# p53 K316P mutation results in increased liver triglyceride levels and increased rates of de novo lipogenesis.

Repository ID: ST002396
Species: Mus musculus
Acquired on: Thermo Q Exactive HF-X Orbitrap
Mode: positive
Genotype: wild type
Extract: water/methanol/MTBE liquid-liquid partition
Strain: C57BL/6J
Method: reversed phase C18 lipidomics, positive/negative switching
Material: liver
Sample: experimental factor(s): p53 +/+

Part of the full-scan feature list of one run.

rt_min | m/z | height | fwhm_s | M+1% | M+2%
13.37 | 1517.0252 | 1.0e7 | 7 | - | -
13.37 | 1519.0356 | 6.0e6 | 12 | - | -
13.37 | 927.8229 | 3.4e6 | 5 | - | -
13.39 | 847.6793 | 2.3e7 | 8 | 68 | -
13.39 | 854.7226 | 1.2e7 | 9 | 46 | -
13.39 | 619.4726 | 7.9e6 | 9 | 46 | -
13.39 | 863.6519 | 7.1e6 | 8 | 69 | -
13.39 | 675.5343 | 5.8e6 | 5 | - | -
13.39 | 913.8095 | 4.7e6 | 5 | - | -
13.39 | 821.6628 | 4.2e6 | 9 | 61 | -
13.39 | 517.4257 | 3.7e6 | 8 | - | -
13.39 | 1526.0096 | 3.5e6 | 7 | - | -
13.39 | 369.4288 | 3.1e6 | 24 | - | -
13.39 | 1519.9537 | 3.0e6 | 10 | - | -
13.41 | 938.8200 | 2.1e7 | 15 | 75 | -
13.41 | 988.8342 | 1.8e7 | 16 | 62 | -
13.41 | 952.8325 | 1.8e7 | 8 | 55 | -
13.41 | 1002.8476 | 1.2e7 | 16 | 87 | -
13.41 | 947.7131 | 8.6e6 | 5 | - | -
13.41 | 872.7524 | 8.2e6 | 14 | - | -
13.41 | 976.8310 | 7.4e6 | 9 | - | -
13.41 | 1437.9808 | 6.5e6 | 7 | 98 | 65
13.41 | 218.6818 | 5.9e6 | 11 | - | -
13.41 | 833.7028 | 5.2e6 | 9 | 68 | -
13.41 | 1775.4199 | 4.2e6 | 7 | 140 | -
13.41 | 883.7181 | 4.1e6 | 9 | - | -
13.44 | 1494.9432 | 5.2e6 | 12 | - | -
13.44 | 1750.4149 | 3.6e6 | 5 | 142 | -
13.44 | 311.2579 | 3.2e6 | 8 | - | -
13.44 | 1771.4731 | 3.2e6 | 12 | 93 | -
13.44 | 293.2264 | 2.6e6 | 8 | - | -
13.44 | 335.2579 | 2.2e6 | 20 | - | -
13.44 | 551.6327 | 1.6e6 | 7 | - | -
13.46 | 978.8489 | 2.4e7 | 16 | 71 | -
13.46 | 859.7164 | 1.1e7 | 7 | - | -
13.46 | 1826.4418 | 6.5e6 | 5 | - | -
13.46 | 1800.4302 | 5.6e6 | 8 | 91 | -
13.46 | 886.7464 | 5.5e6 | 8 | - | -
13.46 | 950.8164 | 5.4e6 | 11 | 73 | -
13.46 | 615.4985 | 4.9e6 | 11 | - | -
13.46 | 1796.4790 | 3.0e6 | 8 | - | -
13.46 | 523.4514 | 2.2e6 | 7 | - | -
13.46 | 261.2214 | 2.1e6 | 11 | - | -
13.48 | 1028.8651 | 2.0e7 | 8 | 82 | -
13.48 | 986.8157 | 6.9e6 | 7 | 95 | -
13.48 | 985.7967 | 5.1e6 | 5 | - | -
13.48 | 1000.8319 | 4.3e6 | 11 | - | -
13.48 | 311.2368 | 4.0e6 | 12 | - | -
13.48 | 338.2772 | 3.2e6 | 31 | - | -
13.48 | 343.2956 | 3.1e6 | 32 | - | -
13.48 | 1520.0455 | 2.9e6 | 9 | - | -
13.48 | 428.2844 | 2.4e6 | 73 | - | -
13.50 | 999.7419 | 1.1e7 | 7 | 43 | -
13.50 | 1421.9437 | 4.1e6 | 7 | - | -
13.50 | 268.2636 | 3.4e6 | 42 | - | -
13.53 | 973.7264 | 2.0e7 | 7 | 70 | -
13.53 | 1447.9622 | 1.6e7 | 11 | 95 | -
13.53 | 695.5027 | 1.4e7 | 7 | 51 | -
13.53 | 864.6954 | 1.3e7 | 5 | - | -
13.53 | 863.6923 | 1.2e7 | 5 | - | -
13.53 | 673.5185 | 1.1e7 | 7 | 51 | -
13.53 | 991.7141 | 8.5e6 | 11 | 56 | -
13.53 | 989.6996 | 8.4e6 | 5 | - | -
13.53 | 978.7601 | 7.8e6 | 8 | - | -
13.53 | 1158.9048 | 5.6e6 | 5 | - | -
13.53 | 1416.9917 | 5.5e6 | 7 | - | -
13.53 | 1038.8472 | 3.7e6 | 5 | - | -
13.53 | 338.3413 | 3.3e6 | 12 | - | -
13.53 | 533.4570 | 2.0e6 | 5 | - | -
13.55 | 830.7227 | 1.7e7 | 9 | 49 | 17
13.55 | 954.7615 | 1.7e7 | 15 | - | -
13.55 | 1399.9645 | 1.5e7 | 8 | 85 | 46
13.55 | 724.7168 | 6.0e6 | 7 | - | -
13.55 | 240.2322 | 5.7e6 | 59 | - | -
13.55 | 1040.8624 | 4.9e6 | 12 | - | -
13.55 | 1496.9588 | 4.6e6 | 18 | - | -
13.55 | 680.6917 | 4.5e6 | 5 | - | -
13.55 | 1185.8444 | 3.6e6 | 52 | - | -
13.55 | 1054.8792 | 3.3e6 | 9 | - | -
13.57 | 1276.3535 | 2.2e7 | 7 | - | -
13.57 | 559.4724 | 7.2e6 | 11 | 41 | -
13.57 | 1489.9497 | 5.4e6 | 7 | - | -
13.57 | 778.6926 | 3.4e6 | 9 | - | -
13.57 | 340.3936 | 2.2e6 | 7 | - | -
13.57 | 808.5839 | 2.1e6 | 8 | - | -
13.59 | 585.4879 | 1.8e7 | 8 | 34 | -
13.59 | 865.7285 | 8.9e6 | 7 | - | -
13.59 | 839.7122 | 5.5e6 | 9 | - | -
13.59 | 887.7099 | 4.8e6 | 7 | - | -
13.59 | 804.7058 | 3.8e6 | 14 | - | -
13.59 | 892.7932 | 3.5e6 | 7 | 70 | -
13.59 | 699.5350 | 3.1e6 | 5 | - | -
13.59 | 535.4730 | 2.6e6 | 7 | - | -
13.62 | 1499.9915 | 1.9e7 | 9 | 99 | -
13.62 | 561.4880 | 1.7e7 | 7 | 41 | -
13.62 | 587.5034 | 1.5e7 | 7 | 48 | -
13.62 | 569.4565 | 1.4e7 | 13 | 41 | -
13.62 | 967.7142 | 1.2e7 | 7 | - | -
13.62 | 1016.8655 | 1.1e7 | 5 | - | -
13.62 | 979.7737 | 8.7e6 | 11 | 77 | -
13.62 | 889.7254 | 8.1e6 | 7 | - | -
13.62 | 1030.8786 | 7.0e6 | 5 | - | -
13.62 | 961.7980 | 5.7e6 | 7 | - | -
13.62 | 583.4720 | 4.3e6 | 18 | - | -
13.62 | 1000.8123 | 4.2e6 | 5 | - | -
13.62 | 609.4879 | 3.1e6 | 9 | - | -
13.62 | 287.2369 | 3.0e6 | 8 | - | -
13.62 | 296.2947 | 2.6e6 | 39 | - | -
13.64 | 990.8492 | 2.7e7 | 8 | 78 | 27
13.64 | 1022.8177 | 2.7e7 | 15 | 88 | -
13.64 | 1004.8636 | 2.4e7 | 7 | 62 | 24
13.64 | 962.8187 | 9.7e6 | 7 | 59 | -
13.64 | 1504.0237 | 6.3e6 | 5 | 93 | -
13.64 | 911.7099 | 5.2e6 | 8 | - | -
13.64 | 977.8372 | 3.6e6 | 9 | - | -
13.66 | 975.7430 | 2.6e7 | 7 | 67 | -
13.66 | 823.6783 | 1.9e7 | 7 | 57 | -
13.66 | 519.4412 | 1.5e7 | 7 | - | -
13.66 | 766.6909 | 1.4e7 | 7 | 60 | -
13.66 | 1001.7565 | 9.5e6 | 8 | 60 | -
13.66 | 958.7864 | 8.8e6 | 8 | 60 | -
13.66 | 550.5926 | 5.9e6 | 5 | - | -
13.66 | 493.4253 | 5.7e6 | 5 | - | -
13.66 | 902.8167 | 5.7e6 | 5 | - | -
13.66 | 311.2580 | 5.4e6 | 9 | - | -
13.68 | 955.7725 | 2.3e7 | 7 | 66 | 23
13.68 | 977.7546 | 2.1e7 | 7 | 65 | -
13.68 | 914.8190 | 1.5e7 | 8 | 57 | -
13.68 | 675.5349 | 1.4e7 | 8 | 65 | -
13.68 | 865.6693 | 1.4e7 | 8 | 56 | 30
13.68 | 671.5025 | 9.3e6 | 5 | - | -
13.68 | 1778.4480 | 5.0e6 | 7 | - | -
13.71 | 545.4568 | 2.4e7 | 9 | 44 | -
13.71 | 928.8327 | 1.1e7 | 8 | 55 | -
13.71 | 1753.4335 | 8.5e6 | 5 | 126 | -
13.71 | 1747.4751 | 8.0e6 | 8 | - | -
13.73 | 1723.4745 | 1.5e7 | 9 | 105 | 74
13.73 | 835.7187 | 1.4e7 | 12 | - | -
13.73 | 1729.4343 | 1.2e7 | 5 | - | -
13.73 | 1697.4620 | 1.1e7 | 7 | - | -
13.75 | 861.7326 | 1.6e7 | 7 | 49 | -
13.75 | 1749.4905 | 1.4e7 | 9 | 130 | -
13.75 | 617.5136 | 1.2e7 | 5 | 55 | -
13.75 | 911.7822 | 6.1e6 | 7 | - | -
13.77 | 1350.3726 | 1.4e7 | 7 | 127 | -
13.77 | 1775.5054 | 1.2e7 | 19 | - | -
13.79 | 311.2371 | 1.2e7 | 8 | - | -
13.79 | 836.7198 | 9.0e6 | 14 | - | -
13.79 | 261.2215 | 6.4e6 | 7 | - | -
13.82 | 1800.5070 | 9.7e6 | 7 | - | -
13.82 | 1016.8669 | 9.2e6 | 5 | 55 | -
13.82 | 885.7348 | 7.7e6 | 5 | - | -
13.82 | 1030.8789 | 6.8e6 | 8 | - | -
13.84 | 1004.8639 | 2.1e7 | 8 | 53 | -
13.84 | 1773.4937 | 1.0e7 | 7 | 83 | -
13.84 | 968.7186 | 9.0e6 | 13 | - | -
13.84 | 1826.5212 | 7.9e6 | 5 | - | -
13.84 | 962.8142 | 7.2e6 | 12 | - | -
13.86 | 990.8495 | 2.2e7 | 9 | 97 | -
13.89 | 1475.9934 | 2.6e7 | 9 | 69 | -
13.89 | 1427.9969 | 2.1e7 | 8 | 95 | 43
13.89 | 1471.0367 | 2.1e7 | 8 | 97 | 44
13.89 | 977.7571 | 1.2e7 | 8 | 70 | -
13.89 | 535.4724 | 1.1e7 | 5 | - | -
13.89 | 1497.0556 | 9.6e6 | 8 | 90 | -
13.89 | 1445.0214 | 8.5e6 | 7 | 70 | -
13.89 | 806.7231 | 7.1e6 | 7 | - | -
13.89 | 663.4526 | 4.3e6 | 8 | - | -
13.89 | 782.5709 | 3.8e6 | 8 | - | -
13.91 | 863.7098 | 2.2e7 | 5 | - | -
13.91 | 841.7287 | 2.1e7 | 7 | - | -
13.91 | 889.7238 | 2.1e7 | 5 | 59 | 28
13.91 | 867.7433 | 1.7e7 | 7 | - | -
13.91 | 677.5500 | 1.6e7 | 11 | 58 | -
13.91 | 969.7283 | 1.6e7 | 7 | 54 | 27
13.91 | 1401.9807 | 6.5e6 | 5 | 107 | -
13.91 | 559.4731 | 6.4e6 | 8 | - | -
13.91 | 613.5199 | 6.0e6 | 8 | - | -
13.93 | 1024.8313 | 2.1e7 | 11 | 72 | 28
13.93 | 585.4885 | 2.0e7 | 7 | 44 | -
13.93 | 1018.8788 | 1.4e7 | 5 | 57 | -
13.93 | 1032.8971 | 7.0e6 | 7 | 95 | -
13.95 | 1006.8816 | 2.7e7 | 7 | 68 | 29
13.95 | 964.8319 | 9.2e6 | 5 | - | -
13.95 | 888.7516 | 6.5e6 | 9 | - | -
13.95 | 641.5148 | 6.2e6 | 5 | - | -
13.95 | 1832.4942 | 5.9e6 | 7 | - | -
13.95 | 939.8202 | 5.7e6 | 7 | - | -
13.97 | 911.7880 | 2.6e7 | 22 | 44 | -
13.97 | 1424.3896 | 2.4e7 | 4 | - | -
13.97 | 980.8659 | 2.2e7 | 19 | - | -
13.97 | 960.8016 | 1.4e7 | 7 | - | -
13.97 | 269.2264 | 1.1e7 | 7 | - | -
13.97 | 1801.5167 | 1.1e7 | 12 | 105 | 72
13.97 | 1776.5106 | 1.1e7 | 7 | - | -
13.97 | 1806.4731 | 1.0e7 | 8 | 117 | 74
13.97 | 287.2369 | 9.9e6 | 4 | - | -
13.97 | 1780.4615 | 6.1e6 | 8 | 128 | 93
13.97 | 590.5231 | 5.4e6 | 5 | - | -
13.97 | 338.2768 | 4.5e6 | 9 | - | -
14.00 | 521.4568 | 2.6e7 | 9 | - | -
14.00 | 957.7921 | 2.5e7 | 12 | 74 | 24
14.00 | 979.7714 | 1.6e7 | 8 | 59 | -
14.00 | 1752.5097 | 1.1e7 | 5 | - | -
14.02 | 794.7229 | 2.7e7 | 7 | - | -
14.02 | 675.5349 | 2.7e7 | 5 | - | -
14.02 | 916.8328 | 1.8e7 | 7 | - | -
14.04 | 1675.4780 | 1.8e7 | 8 | - | -
14.07 | 617.5129 | 9.6e6 | 12 | - | -
14.09 | 863.7522 | 2.7e7 | 8 | 45 | -
14.09 | 337.2736 | 2.1e7 | 14 | - | -
14.09 | 263.2370 | 1.2e7 | 8 | - | -
14.09 | 1758.4760 | 7.0e6 | 18 | - | -
14.11 | 956.8650 | 2.6e7 | 19 | - | -
14.11 | 1733.4667 | 1.1e7 | 12 | 88 | -
14.13 | 1777.5198 | 1.3e7 | 16 | 122 | -
14.16 | 1006.8804 | 1.0e7 | 8 | 64 | -
14.16 | 1431.0166 | 5.6e6 | 8 | - | -
14.18 | 1499.4127 | 2.3e7 | 7 | 114 | 100
14.18 | 901.7256 | 1.6e7 | 7 | 78 | -
14.18 | 1503.4086 | 1.3e7 | 4 | - | -
14.18 | 943.7173 | 1.3e7 | 7 | 75 | -
14.18 | 1732.4602 | 8.8e6 | 12 | - | -
14.18 | 1759.4777 | 8.1e6 | 15 | - | -
14.20 | 957.8655 | 1.7e7 | 19 | - | -
14.20 | 647.5025 | 1.3e7 | 7 | 55 | -
14.22 | 843.7441 | 1.4e7 | 6 | - | -
14.22 | 844.7456 | 1.3e7 | 7 | 35 | -
14.22 | 679.5647 | 1.2e7 | 10 | 64 | -
14.22 | 714.6194 | 1.2e7 | 6 | 27 | -
14.22 | 808.7390 | 1.0e7 | 10 | 79 | -
14.22 | 894.7544 | 9.2e6 | 10 | 81 | -
14.22 | 958.7882 | 9.0e6 | 7 | - | -
14.22 | 1026.8471 | 8.8e6 | 8 | - | -
14.22 | 979.7746 | 8.1e6 | 7 | 73 | -
14.22 | 1077.9294 | 7.5e6 | 8 | - | -
14.22 | 1451.9963 | 4.6e6 | 11 | - | -
14.22 | 758.5683 | 4.0e6 | 8 | - | -
14.25 | 891.7400 | 2.7e7 | 8 | 53 | 31
14.25 | 959.8063 | 2.4e7 | 10 | 71 | 28
14.25 | 1001.8356 | 2.3e7 | 11 | - | -
14.25 | 1051.9138 | 2.1e7 | 5 | 60 | -
14.25 | 869.7603 | 2.0e7 | 7 | - | -
14.25 | 615.5347 | 1.8e7 | 7 | 35 | -
14.25 | 537.4876 | 1.5e7 | 7 | - | -
14.25 | 1020.8944 | 1.3e7 | 7 | 64 | -
14.25 | 971.7429 | 1.2e7 | 7 | 61 | -
14.25 | 866.8321 | 8.6e6 | 7 | - | -
14.25 | 917.7544 | 7.6e6 | 5 | - | -
14.25 | 495.4408 | 7.2e6 | 10 | - | -
14.25 | 839.7105 | 7.0e6 | 7 | - | -
14.25 | 1034.9093 | 5.7e6 | 7 | - | -
14.25 | 919.7645 | 3.6e6 | 10 | - | -
14.27 | 1008.8963 | 2.3e7 | 8 | 59 | 28
14.27 | 1805.5529 | 1.1e7 | 11 | 107 | 73
14.27 | 1810.5074 | 1.0e7 | 7 | 107 | 87
14.27 | 966.8442 | 1.0e7 | 11 | 68 | -
14.27 | 613.5194 | 9.1e6 | 5 | 41 | -
14.27 | 1784.4919 | 8.2e6 | 11 | 152 | -
14.27 | 1837.5282 | 8.1e6 | 5 | - | -
14.27 | 965.8312 | 6.7e6 | 7 | - | -
14.27 | 1831.5676 | 6.3e6 | 5 | 129 | -
14.29 | 982.8816 | 2.6e7 | 14 | 70 | -
14.29 | 981.7891 | 2.0e7 | 10 | 69 | 26
14.29 | 939.8172 | 1.8e7 | 7 | 85 | -
14.29 | 979.8432 | 1.8e7 | 10 | - | -
14.29 | 1025.8987 | 1.7e7 | 5 | - | -
14.29 | 962.8162 | 1.4e7 | 12 | 69 | -
14.32 | 1781.5514 | 1.2e7 | 7 | - | -
14.32 | 287.2369 | 1.0e7 | 5 | - | -
14.34 | 1575.4286 | 2.4e7 | 4 | - | -
14.34 | 1573.4299 | 2.2e7 | 4 | - | -
14.34 | 1710.4765 | 9.4e6 | 13 | - | -
14.34 | 240.2321 | 4.4e6 | 12 | - | -
14.36 | 1679.5058 | 1.5e7 | 7 | 84 | 65
14.36 | 523.4722 | 1.5e7 | 9 | - | -
14.36 | 524.4762 | 1.0e7 | 8 | - | -
14.38 | 339.2892 | 2.6e7 | 13 | 25 | -
14.38 | 263.2369 | 1.6e7 | 5 | - | -
14.38 | 1783.5700 | 1.6e7 | 13 | 115 | -
14.38 | 865.7662 | 1.6e7 | 9 | 60 | -
14.41 | 831.7396 | 1.8e7 | 9 | 73 | -
14.41 | 313.2736 | 1.5e7 | 15 | - | -
14.41 | 796.7384 | 7.4e6 | 13 | - | -
14.41 | 527.4833 | 7.0e6 | 8 | - | -
14.47 | 1002.8496 | 2.6e7 | 10 | - | -
14.47 | 1711.4834 | 1.0e7 | 16 | - | -
14.47 | 869.6991 | 8.1e6 | 11 | - | -
14.47 | 650.5240 | 7.2e6 | 7 | - | -
14.47 | 1091.7628 | 5.3e6 | 10 | - | -
14.49 | 938.8163 | 2.6e7 | 11 | 53 | -
14.49 | 921.7306 | 2.2e7 | 12 | 68 | -
14.49 | 1736.4936 | 2.1e7 | 11 | 107 | 67
14.49 | 970.8782 | 2.0e7 | 22 | 70 | -
14.49 | 955.7754 | 1.9e7 | 5 | 71 | -
14.49 | 984.8956 | 1.6e7 | 20 | 75 | -
14.49 | 1762.5109 | 1.4e7 | 16 | 118 | 80
14.49 | 1788.5282 | 9.7e6 | 10 | 128 | 75
14.49 | 649.5183 | 9.3e6 | 12 | - | -
14.49 | 1515.4670 | 8.2e6 | 4 | - | -
14.49 | 960.8092 | 7.2e6 | 7 | - | -
14.49 | 1513.4659 | 6.7e6 | 9 | - | -
14.49 | 1809.5919 | 6.3e6 | 7 | 118 | 110
14.49 | 974.8173 | 4.0e6 | 8 | - | -
14.52 | 961.8214 | 2.2e7 | 11 | 65 | -
14.52 | 1646.4491 | 2.1e7 | 5 | - | -
14.52 | 996.8944 | 1.8e7 | 11 | 67 | -
14.52 | 929.7588 | 1.3e7 | 8 | 65 | -
14.52 | 623.5038 | 1.1e7 | 11 | 41 | -
14.52 | 981.7886 | 9.5e6 | 7 | 68 | -
14.52 | 1022.9116 | 6.8e6 | 8 | - | -
14.52 | 982.8756 | 6.1e6 | 8 | - | -
14.52 | 647.5050 | 4.4e6 | 5 | - | -
14.54 | 1079.9478 | 2.8e7 | 5 | 58 | 22
14.54 | 1720.5423 | 8.1e6 | 5 | - | -
14.54 | 597.4879 | 6.7e6 | 9 | - | -
14.54 | 968.8613 | 6.2e6 | 8 | 78 | -
14.54 | 1036.9290 | 5.8e6 | 7 | - | -
14.54 | 1745.5559 | 5.4e6 | 5 | 148 | -
14.54 | 1814.5430 | 4.7e6 | 7 | 114 | -
14.54 | 994.8777 | 2.7e6 | 7 | - | -
14.56 | 537.4883 | 2.4e7 | 8 | 34 | -
14.56 | 919.7717 | 2.4e7 | 7 | - | -
14.56 | 871.7708 | 1.8e7 | 8 | - | -
14.56 | 810.7558 | 1.7e7 | 7 | 66 | -
14.56 | 841.7230 | 1.1e7 | 5 | - | -
14.56 | 1750.5113 | 7.7e6 | 5 | 110 | -
14.56 | 895.8646 | 7.2e6 | 5 | - | -
14.56 | 946.7874 | 6.8e6 | 11 | 57 | -
14.56 | 561.4885 | 6.6e6 | 8 | - | -
14.56 | 383.3678 | 6.4e6 | 5 | - | -
14.56 | 987.8360 | 3.9e6 | 5 | - | -
14.56 | 587.5408 | 3.8e6 | 7 | - | -
14.56 | 1841.5598 | 3.6e6 | 7 | - | -
14.56 | 240.2323 | 3.2e6 | 11 | - | -
14.56 | 588.5075 | 3.2e6 | 5 | - | -
14.56 | 550.6289 | 3.0e6 | 7 | - | -
14.58 | 920.7743 | 2.7e7 | 8 | 40 | -
14.58 | 983.8045 | 2.5e7 | 9 | 60 | 22
14.58 | 868.8482 | 2.3e7 | 8 | 60 | -
14.58 | 877.7268 | 1.5e7 | 7 | 60 | -
14.58 | 903.7428 | 1.3e7 | 8 | 57 | -
14.58 | 973.7644 | 1.1e7 | 8 | 56 | -
14.58 | 561.5243 | 1.1e7 | 7 | 28 | -
14.58 | 495.4414 | 8.8e6 | 9 | - | -
14.58 | 740.6781 | 7.8e6 | 7 | - | -
14.58 | 1030.8794 | 6.8e6 | 8 | 70 | -
14.58 | 886.8588 | 5.4e6 | 5 | - | -
14.58 | 963.8297 | 5.3e6 | 8 | - | -
14.58 | 663.4546 | 5.1e6 | 36 | - | -
14.58 | 945.7832 | 4.3e6 | 5 | - | -
14.58 | 820.7401 | 3.7e6 | 7 | - | -
14.58 | 338.3422 | 2.9e6 | 7 | - | -
14.58 | 643.5648 | 2.7e6 | 5 | - | -
14.61 | 947.7464 | 2.8e7 | 11 | - | -
14.61 | 787.7549 | 1.3e7 | 7 | - | -
14.61 | 1010.9118 | 1.3e7 | 9 | - | -
14.61 | 243.2877 | 6.0e6 | 12 | - | -
14.61 | 990.8513 | 5.2e6 | 7 | 73 | -
14.61 | 758.5698 | 4.4e6 | 9 | - | -
14.61 | 782.5696 | 3.7e6 | 9 | - | -
14.61 | 341.3053 | 3.7e6 | 8 | - | -
14.61 | 269.2265 | 3.6e6 | 7 | - | -
14.61 | 827.7089 | 3.1e6 | 7 | - | -
14.63 | 949.7551 | 1.0e7 | 5 | - | -
14.63 | 966.8478 | 7.2e6 | 8 | - | -
14.63 | 1012.9227 | 4.8e6 | 7 | - | -
14.63 | 287.2373 | 3.8e6 | 7 | - | -
14.63 | 279.0934 | 2.6e6 | 7 | - | -
14.65 | 1766.5388 | 2.6e7 | 14 | - | -
14.65 | 1721.4685 | 2.1e7 | 5 | 121 | -
14.65 | 1725.4680 | 1.5e7 | 7 | - | -
14.65 | 1786.5887 | 8.6e6 | 4 | - | -
14.65 | 1813.6176 | 7.6e6 | 10 | - | -
14.67 | 1787.6020 | 2.4e7 | 10 | 133 | -
14.67 | 1790.6120 | 7.9e6 | 8 | - | -
14.67 | 1815.6268 | 7.1e6 | 9 | - | -
14.70 | 218.6802 | 1.5e7 | 9 | - | -
14.70 | 841.7637 | 9.9e6 | 8 | 58 | -
14.70 | 265.2525 | 8.4e6 | 8 | - | -
14.72 | 867.7808 | 1.2e7 | 12 | 57 | -
14.72 | 833.7581 | 9.2e6 | 5 | - | -
14.72 | 893.7959 | 7.1e6 | 10 | - | -
14.74 | 1683.5394 | 1.3e7 | 5 | 107 | -
14.77 | 1740.5220 | 2.8e7 | 13 | 134 | 69
14.77 | 923.7457 | 2.8e7 | 11 | 71 | -
14.77 | 1767.5464 | 2.6e7 | 9 | 64 | 38
14.77 | 1714.5128 | 1.8e7 | 9 | 107 | 72
14.77 | 920.8618 | 1.5e7 | 10 | - | -
14.77 | 1663.4972 | 1.4e7 | 5 | - | -
14.77 | 884.8096 | 1.1e7 | 6 | - | -
14.77 | 1814.6183 | 9.3e6 | 10 | - | -
14.77 | 1660.4985 | 7.2e6 | 5 | 121 | -
14.77 | 829.7254 | 7.1e6 | 7 | 61 | -
14.77 | 1734.5612 | 5.8e6 | 4 | - | -
14.77 | 1688.4936 | 5.3e6 | 4 | 110 | -
14.79 | 972.8969 | 2.4e7 | 17 | 59 | -
14.79 | 1792.5582 | 1.4e7 | 7 | 103 | -
14.79 | 910.7779 | 9.6e6 | 9 | - | -
14.79 | 1030.8773 | 8.8e6 | 6 | 68 | -
